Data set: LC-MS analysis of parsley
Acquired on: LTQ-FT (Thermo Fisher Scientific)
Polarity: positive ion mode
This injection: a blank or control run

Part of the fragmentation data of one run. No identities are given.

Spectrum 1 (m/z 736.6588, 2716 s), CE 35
Peak m/z	int
611.5539	55
677.1568	22
687.8857	100
695.4503	44
700.7427	95
722.7764	38

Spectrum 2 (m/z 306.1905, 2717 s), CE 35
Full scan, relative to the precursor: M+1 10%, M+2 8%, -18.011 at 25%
Peak m/z	int
114.9566	11
124.9217	18
138.9772	6
168.9944	10
171.0707	6
186.8514	16
232.1263	11
242.8982	46
260.0548	35
261.0186	23
264.9495	15
270.9086	9
287.9971	43
288.8399	100

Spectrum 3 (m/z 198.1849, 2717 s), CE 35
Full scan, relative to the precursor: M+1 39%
Peak m/z	int
66.9409	24
68.9832	50
78.9512	32
80.9857	52
92.9772	49
94.9573	40
97.0060	100
99.9998	31
107.0508	56
110.9938	34
114.0793	40
121.0728	58
128.0848	39
180.1169	27

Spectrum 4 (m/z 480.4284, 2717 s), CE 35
Peak m/z	int
195.2185	14
229.8680	34
241.1285	20
358.9786	12
367.4180	21
380.2547	17
419.2285	20
419.9746	12
434.2794	34
436.9461	8
438.9508	12
462.1355	100
463.1541	27
463.7580	7

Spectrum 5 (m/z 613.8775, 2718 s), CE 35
Peak m/z	int
353.2676	42
355.0003	19
356.8094	92
373.6750	37
464.0252	85
490.5159	77
536.3166	45
552.6984	47
554.3145	56
555.4050	56
567.7219	100
578.5286	41
595.6548	86

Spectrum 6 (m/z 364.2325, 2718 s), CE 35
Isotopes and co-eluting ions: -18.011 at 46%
Peak m/z	int
115.0072	27
123.0048	16
139.1360	9
169.0007	29
205.2291	11
226.0481	12
231.8826	10
251.1562	12
263.1076	9
301.1396	32
318.0574	11
319.2749	31
323.7454	12
346.1852	100

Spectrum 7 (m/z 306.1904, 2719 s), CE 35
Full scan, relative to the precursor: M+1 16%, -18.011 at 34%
Peak m/z	int
114.9771	10
125.1134	17
143.0522	10
214.9403	16
229.0169	8
242.9242	66
247.9959	8
260.1987	21
261.1265	16
265.0345	18
270.3375	10
274.9155	16
288.1365	63
288.9350	100

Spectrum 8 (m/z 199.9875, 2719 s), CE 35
Peak m/z	int
158.9330	100

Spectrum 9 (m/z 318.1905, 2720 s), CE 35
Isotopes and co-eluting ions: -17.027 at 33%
Peak m/z	int
137.0639	8
155.0759	11
159.0692	19
169.1376	11
199.2164	7
237.0942	12
254.8173	52
273.0931	25
276.2916	12
276.9023	23
286.7934	18
297.8167	6
300.0497	100
300.9698	54

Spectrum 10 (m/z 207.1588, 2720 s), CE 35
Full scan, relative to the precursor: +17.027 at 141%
Peak m/z	int
88.9866	21
133.0005	43
145.0781	33
151.0204	100
189.1439	9

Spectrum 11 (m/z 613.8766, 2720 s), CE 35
Peak m/z	int
337.1599	39
358.0668	70
369.2909	31
468.9890	50
554.8190	18
568.1436	58
569.1415	25
570.9449	28
573.2487	32
592.5596	45
595.3815	33
596.4973	100
597.2996	83

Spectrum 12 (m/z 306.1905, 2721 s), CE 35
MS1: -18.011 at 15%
Peak m/z	int
97.0095	12
147.1089	11
169.1108	13
185.1543	10
186.8576	20
242.8650	92
246.2548	12
261.1956	24
265.0135	38
270.2306	12
270.8730	20
278.2514	11
288.1568	79
289.0017	100
